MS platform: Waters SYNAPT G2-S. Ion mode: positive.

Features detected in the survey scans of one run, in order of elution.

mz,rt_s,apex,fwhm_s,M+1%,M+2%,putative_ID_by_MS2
401.265,83,1.0e4,17,18,-,
655.378,83,1.0e4,22,-,-,
363.310,83,8.9e3,22,-,-,
693.453,83,8.8e3,22,-,-,
523.300,83,8.8e3,30,-,-,
459.307,83,7.9e3,22,-,-,
531.365,83,6.2e3,17,-,-,
473.320,83,4.7e3,22,-,-,
385.290,83,2.9e3,30,-,-,
357.239,83,2.6e3,35,-,-,
167.994,87,2.2e5,17,-,-,C7H6NS2+
316.320,87,5.2e4,14,-,-,
709.446,87,1.7e4,42,-,-,
485.357,87,1.7e4,22,-,-,
644.491,87,1.5e4,17,-,-,
621.395,87,1.4e4,21,-,-,
302.268,87,1.2e4,16,-,-,
679.437,87,9.5e3,22,-,-,
658.507,87,7.4e3,17,-,-,
265.106,87,5.3e3,12,-,-,
330.299,87,3.8e3,16,-,-,
210.185,87,3.3e3,21,-,-,
457.124,92,1.0e4,12,-,-,
681.487,92,2.7e3,30,-,-,
332.330,95,6.9e5,21,22,3,
360.361,95,2.0e5,17,27,-,C25H46N+
259.254,95,1.3e4,30,-,-,
326.377,95,1.3e4,21,25,-,
388.392,95,1.1e4,17,-,-,
212.237,95,1.0e4,16,-,-,
214.253,95,6.2e3,33,-,-,
119.086,95,4.8e3,26,-,-,
179.035,95,3.9e3,79,-,-,
341.351,95,3.5e3,29,-,-,
298.347,95,3.2e3,12,-,-,
268.299,95,2.7e3,12,-,-,
284.331,99,5.9e5,12,18,-,
304.299,99,4.3e5,16,20,2,
346.309,99,8.7e3,16,-,-,
286.310,99,7.2e3,21,-,-,
312.361,99,5.5e3,16,-,-,
258.279,104,1.6e5,14,-,-,
786.596,104,6.4e3,26,-,-,
348.325,104,5.7e3,21,-,-,
230.248,108,4.1e4,17,16,-,
279.231,108,3.4e3,26,-,-,
240.232,113,2.5e5,17,-,-,
483.218,113,2.0e5,14,-,-,
439.192,113,1.6e5,14,-,-,
381.250,113,1.2e5,17,19,-,
182.190,113,9.7e4,12,-,-,
268.263,113,7.7e4,21,-,-,
226.180,113,4.1e4,21,-,-,
409.281,113,3.5e4,29,-,-,
209.153,113,2.3e4,17,-,-,
365.156,113,1.9e4,17,-,-,
409.182,113,1.8e4,12,19,-,
453.208,113,1.8e4,17,-,-,
321.130,113,1.5e4,17,-,-,
497.234,113,1.5e4,17,-,-,
541.260,113,1.4e4,24,-,-,
324.325,113,1.3e4,29,-,-,
585.286,113,1.1e4,24,-,-,
277.104,113,8.7e3,34,-,-,
465.343,113,7.3e3,17,-,-,
217.105,113,7.3e3,85,-,-,
305.156,113,5.3e3,21,-,-,
520.332,113,5.1e3,29,-,-,
261.130,113,4.8e3,29,-,-,
476.306,113,4.2e3,29,-,-,
371.226,113,4.0e3,24,-,-,
327.200,113,3.9e3,24,-,-,
308.185,113,3.4e3,34,-,-,
750.560,113,2.9e3,17,-,-,
367.153,113,2.6e3,24,-,-,
415.251,113,2.5e3,47,-,-,
395.166,116,6.1e4,17,17,10,
246.181,116,3.8e4,24,13,-,
379.193,116,3.0e4,12,17,-,
357.211,116,7.6e3,45,-,-,
284.137,116,6.7e3,34,-,-,
292.201,116,4.5e3,24,32,-,
309.217,116,3.9e3,17,-,-,
415.265,116,2.9e3,12,-,-,
156.150,116,2.8e3,46,-,-,
268.163,116,2.6e3,29,-,-,
351.141,121,2.3e4,45,15,10,
335.167,121,1.6e4,45,16,-,
330.157,121,3.3e3,50,30,-,
462.265,128,3.6e3,21,24,-,
268.263,137,7.8e3,22,-,-,
270.945,142,3.7e3,21,-,-,
381.250,145,2.6e4,26,22,11,
240.232,145,2.4e4,26,16,-,
343.295,145,7.5e3,21,22,-,
307.115,145,6.8e3,38,11,-,
291.141,145,6.3e3,33,-,-,
313.185,145,2.7e3,41,-,-,
483.218,150,3.1e4,21,21,11,
527.244,150,2.1e4,26,25,11,
506.315,150,7.1e3,21,13,-,
445.262,150,6.4e3,26,23,-,
511.270,150,5.3e3,26,34,-,
462.289,150,5.2e3,26,-,-,
489.289,150,3.6e3,26,-,-,
424.222,150,3.3e3,29,-,-,
571.270,154,1.4e4,21,26,13,
615.296,154,7.3e3,21,36,-,
550.341,154,5.9e3,26,35,-,
594.366,154,4.9e3,17,33,-,
659.323,154,3.9e3,24,-,-,
555.297,154,3.3e3,21,-,-,
182.190,179,4.8e4,75,15,-,
298.921,179,2.8e3,26,-,-,
150.112,183,5.8e3,17,-,-,
114.893,192,4.0e3,122,-,-,
139.915,200,4.7e3,108,-,-,
176.875,204,1.1e4,63,-,-,
160.901,204,5.6e3,88,-,-,
178.873,204,2.6e3,54,-,-,
537.163,209,4.2e3,182,-,-,
843.678,209,4.1e3,117,-,-,
538.161,209,2.9e3,170,38,-,
610.181,212,2.4e4,163,-,-,
612.180,221,1.0e4,163,-,-,
112.896,221,8.1e3,134,-,-,
353.208,221,3.0e3,91,-,-,
706.130,221,2.6e3,149,-,-,
375.213,224,4.4e3,158,-,-,
241.180,224,3.1e3,100,-,-,
611.182,229,1.3e4,163,-,-,
536.163,233,8.0e3,166,-,-,
613.180,233,4.5e3,163,-,-,
705.128,233,3.7e3,180,-,-,
281.051,238,3.7e3,233,-,-,
337.234,238,3.4e3,96,-,-,
158.096,250,3.1e3,91,-,-,
321.130,279,4.7e3,308,21,-,
845.688,279,2.6e3,41,-,-,
104.107,303,2.9e3,233,-,-,
843.681,308,3.1e3,79,-,-,
409.182,329,4.8e3,303,-,-,
365.156,332,5.3e3,303,-,-,
453.208,337,3.1e3,254,-,-,
306.306,337,2.6e3,255,-,-,
346.309,354,2.7e3,312,-,-,
598.275,383,3.9e3,38,44,-,
815.638,390,2.7e3,58,-,-,
182.190,399,1.8e4,91,15,-,
409.280,399,5.3e3,171,-,-,
134.118,404,1.2e4,79,10,-,
779.147,404,7.1e3,67,80,70,
102.091,404,4.9e3,62,-,-,
309.217,404,4.5e3,63,-,-,
277.104,404,3.8e3,308,-,-,
829.662,404,3.2e3,92,-,-,
120.102,407,1.1e4,53,7,-,C5H14NO2+
217.104,407,7.1e3,72,-,-,
233.078,407,4.4e3,96,-,-,
751.562,407,4.1e3,26,-,-,
290.207,407,3.1e3,62,-,-,
170.165,407,2.5e3,92,-,-,
701.406,416,5.5e3,62,55,24,
112.112,416,4.6e3,46,-,-,
843.678,416,4.1e3,75,-,-,
156.042,416,4.0e3,38,-,-,
308.218,416,3.7e3,51,-,-,
146.165,416,3.2e3,38,-,-,
284.136,420,3.3e4,41,14,8,
144.102,420,3.7e3,16,-,-,
841.665,420,3.5e3,58,53,-,
246.181,425,8.5e4,46,13,1,
139.050,425,6.9e3,17,-,-,
111.092,425,6.0e3,21,-,-,
170.129,425,5.4e3,17,-,-,
121.040,425,4.5e3,41,-,-,
815.648,425,3.3e3,92,60,-,
803.649,425,2.6e3,150,48,-,
789.631,425,2.6e3,53,59,-,
762.215,428,5.6e3,43,42,-,
268.163,428,5.5e3,46,19,-,
209.154,428,4.0e3,262,-,-,
224.128,428,3.9e3,51,-,-,
845.693,428,3.6e3,63,58,27,
832.237,433,3.8e4,51,80,72,
169.134,433,8.9e3,300,-,-,
226.180,433,7.4e3,262,16,-,
176.128,433,5.1e3,17,17,-,
226.144,433,4.6e3,43,21,-,
323.195,433,3.6e3,51,-,-,
817.663,433,3.6e3,80,-,-,
750.519,433,3.6e3,26,46,-,
266.161,433,3.6e3,43,-,-,
189.134,433,2.5e3,46,-,-,
225.144,433,2.5e3,50,-,-,
465.343,433,2.5e3,63,36,-,
252.170,437,1.6e4,13,17,-,
129.102,437,4.9e3,29,-,-,
721.504,445,8.1e3,17,50,-,
178.144,454,1.1e4,12,-,-,
779.147,454,3.3e3,25,-,-,
188.176,457,1.1e4,33,13,-,
171.149,457,1.1e4,33,11,-,
100.076,457,5.5e3,29,-,-,
156.042,457,4.7e3,22,-,-,
290.207,457,4.4e3,24,24,-,
845.695,457,3.1e3,25,-,-,
272.197,457,2.9e3,21,-,-,
118.086,462,2.1e4,167,7,-,
308.218,462,5.9e3,25,-,-,
357.248,462,5.1e3,22,-,-,
429.238,462,2.8e3,25,-,-,
385.279,462,2.6e3,17,-,-,
120.102,466,2.0e4,21,7,-,
102.091,466,7.1e3,24,-,-,
786.230,466,3.6e3,13,-,-,
266.196,466,3.2e3,16,-,-,
192.123,466,2.5e3,70,-,-,
104.107,471,8.0e3,12,-,-,
176.128,471,5.4e3,46,-,-,
222.170,474,6.7e3,24,10,-,
179.035,478,5.4e3,41,-,-,
120.982,478,2.6e3,44,-,-,
721.504,483,7.4e3,66,61,-,
178.144,486,1.1e4,25,10,-,
181.033,486,2.6e3,41,-,-,
751.230,491,3.6e3,44,35,-,
122.071,495,1.0e4,17,-,-,
144.048,495,6.6e3,17,14,-,
265.111,495,4.2e3,17,-,-,
134.118,503,2.7e4,46,7,-,
176.875,507,9.6e3,87,-,-,
164.128,507,6.5e3,34,-,-,
365.105,511,6.0e3,58,20,-,
160.901,511,6.0e3,99,-,-,
178.873,511,2.6e3,65,-,-,
160.181,511,2.6e3,46,-,-,
395.204,515,1.0e4,33,26,13,
256.964,515,8.3e3,34,10,-,
140.002,515,4.6e3,46,-,-,
126.128,515,3.4e3,58,-,-,
376.931,515,2.7e3,37,-,-,
240.987,515,2.6e3,29,-,-,
129.139,520,1.2e4,50,10,-,
190.144,520,6.4e3,50,14,-,
124.024,520,6.3e3,46,-,-,
112.112,523,9.3e3,50,9,-,
357.249,528,1.1e5,33,20,3,
146.165,528,7.1e3,50,-,-,
340.196,528,2.7e3,109,-,-,
308.217,532,9.2e3,79,-,-,
488.347,532,4.2e3,38,49,-,
179.128,532,4.0e3,42,-,-,
139.050,532,3.6e3,45,-,-,
143.118,532,3.5e3,75,-,-,
296.170,532,3.1e3,186,-,-,
455.283,532,3.0e3,29,53,-,
121.040,532,2.9e3,71,-,-,
310.186,532,2.8e3,169,-,-,
268.051,536,2.7e4,16,-,-,
186.106,536,2.4e4,16,13,-,
246.181,536,1.8e4,101,19,-,
230.096,536,1.8e4,16,-,-,C9H16N3O2S+
188.139,536,1.7e4,54,11,-,
184.090,536,1.4e4,16,20,-,
283.062,536,7.5e3,16,-,-,
245.107,536,6.0e3,16,-,-,
127.033,536,5.0e3,16,-,-,
298.187,536,4.6e3,130,-,-,
423.256,536,3.8e3,30,49,-,
654.358,536,3.2e3,12,-,-,
239.114,536,3.1e3,127,-,-,
429.239,536,3.1e3,64,-,-,
229.155,536,3.0e3,50,-,-,
666.329,536,2.9e3,64,98,-,
323.195,536,2.9e3,224,-,-,
340.223,536,2.8e3,29,-,-,
701.406,536,2.7e3,47,51,-,
245.082,536,2.5e3,16,-,-,
835.236,541,1.3e4,190,-,-,
297.217,541,2.9e3,156,-,-,
832.237,544,3.5e4,190,78,-,
226.145,544,3.7e3,96,-,-,
182.092,544,3.3e3,30,-,-,
841.662,544,2.5e3,101,-,-,
164.092,549,5.0e3,63,-,-,
354.201,549,3.8e3,42,32,-,
296.065,553,7.0e4,30,10,9,
258.110,553,3.7e4,25,10,-,C8H21NO6P+
104.107,553,2.9e4,25,5,-,
226.180,553,9.3e3,199,20,-,
280.092,553,9.3e3,30,-,-,
236.992,553,9.1e3,30,-,-,
551.300,553,4.0e3,80,69,-,
221.018,553,2.8e3,25,-,-,
325.211,553,2.5e3,38,-,-,
759.219,558,2.4e4,221,-,-,
760.217,558,2.0e4,224,-,-,
260.196,558,7.3e3,52,25,-,
663.451,558,5.4e3,190,53,-,
385.127,558,4.6e3,38,-,-,
192.123,558,4.4e3,135,-,-,
834.237,562,2.4e4,186,-,-,
836.235,562,6.7e3,181,-,-,
224.128,562,4.6e3,97,-,-,
281.050,562,3.4e3,203,-,-,
144.102,562,3.3e3,63,-,-,
148.097,562,2.5e3,89,-,-,
375.223,565,1.6e4,47,20,-,
194.154,565,8.1e3,148,17,-,
194.118,565,6.1e3,105,24,-,
191.139,565,5.6e3,63,-,-,
297.179,570,2.8e3,25,-,-,
592.247,570,2.8e3,55,35,-,
837.235,574,3.2e3,143,-,-,
815.649,574,3.1e3,71,-,-,
758.218,579,3.3e4,221,-,-,
279.685,579,1.4e4,64,46,-,
761.217,579,1.0e4,221,50,-,
225.144,579,9.8e3,122,-,-,
162.112,583,1.8e4,59,9,-,
209.154,583,6.0e3,190,-,-,
308.185,583,4.5e3,186,-,-,
236.079,583,4.1e3,14,-,-,
796.897,583,3.3e3,38,99,-,
198.124,583,2.7e3,22,-,-,
685.201,588,1.1e4,309,-,-,
571.835,588,8.7e3,59,57,-,
283.166,588,4.6e3,30,-,-,
412.247,588,2.6e3,127,38,-,
442.746,591,3.1e3,68,-,-,
304.175,595,1.3e4,16,19,-,
771.394,595,3.4e3,26,98,-,
145.097,595,3.0e3,152,-,-,
187.144,600,4.5e3,89,-,-,
408.233,603,3.8e3,85,36,-,
132.077,603,2.8e3,38,-,-,
369.248,608,3.5e4,76,23,5,
175.119,608,3.4e4,59,11,-,
333.085,608,1.4e4,17,-,-,
828.295,608,1.1e4,37,40,14,
474.752,608,5.2e3,30,53,-,
116.071,608,4.9e3,67,-,-,
255.133,608,4.8e3,21,-,-,
236.149,608,2.8e3,139,-,-,
375.097,608,2.8e3,118,-,-,
185.128,608,2.8e3,85,-,-,
663.284,608,2.7e3,59,-,-,
158.092,612,4.9e3,67,-,-,
334.185,612,3.6e3,17,-,-,
248.112,617,4.4e3,16,-,-,
130.097,617,2.8e3,59,-,-,
790.368,621,3.6e3,42,97,-,
542.145,621,3.3e3,64,-,-,
184.108,621,3.2e3,30,-,-,
611.182,621,3.2e3,284,-,-,
801.361,621,2.9e3,35,93,-,
782.882,621,2.5e3,12,52,-,
381.078,624,1.2e4,68,14,8,
290.159,624,5.1e3,16,-,-,
771.393,624,4.0e3,26,99,-,
588.188,629,8.2e3,17,-,-,
173.129,629,4.3e3,118,-,-,
536.316,629,2.9e3,47,56,-,
276.144,633,1.6e4,17,-,-,
262.128,633,3.0e3,21,-,-,
687.198,638,4.4e3,220,63,33,
228.170,638,3.5e3,54,-,-,
530.274,638,2.6e3,17,-,-,
380.094,642,1.4e4,71,-,-,
364.120,642,3.5e3,106,-,-,
511.296,647,9.5e3,33,55,-,
772.392,647,2.8e3,42,-,-,
791.374,647,2.7e3,17,-,-,
104.107,650,2.0e4,21,-,-,
306.154,650,1.5e4,17,-,-,
258.110,654,5.0e4,16,10,-,C8H21NO6P+
145.061,654,2.7e4,16,-,-,
144.066,654,1.8e4,16,-,-,
240.232,654,1.5e4,207,19,-,
199.071,654,1.2e4,16,-,-,
168.066,654,8.5e3,30,-,-,
273.108,654,7.0e3,21,-,-,
291.118,654,6.8e3,21,-,-,
268.263,654,6.1e3,199,22,-,
309.128,654,5.2e3,21,-,-,
343.295,654,3.9e3,195,-,-,
751.230,654,2.9e3,124,-,-,
455.282,654,2.7e3,30,-,-,
324.325,654,2.7e3,127,-,-,
342.138,659,1.3e4,17,-,-,
324.128,659,9.4e3,21,-,-,
627.199,659,8.6e3,35,24,-,
184.073,659,8.6e3,21,-,-,
308.091,659,7.6e3,21,-,-,
292.102,659,7.5e3,26,-,-,
162.076,659,6.1e3,17,-,-,
350.180,659,6.1e3,14,-,-,
310.200,659,5.3e3,30,21,-,
130.050,659,5.1e3,21,-,-,
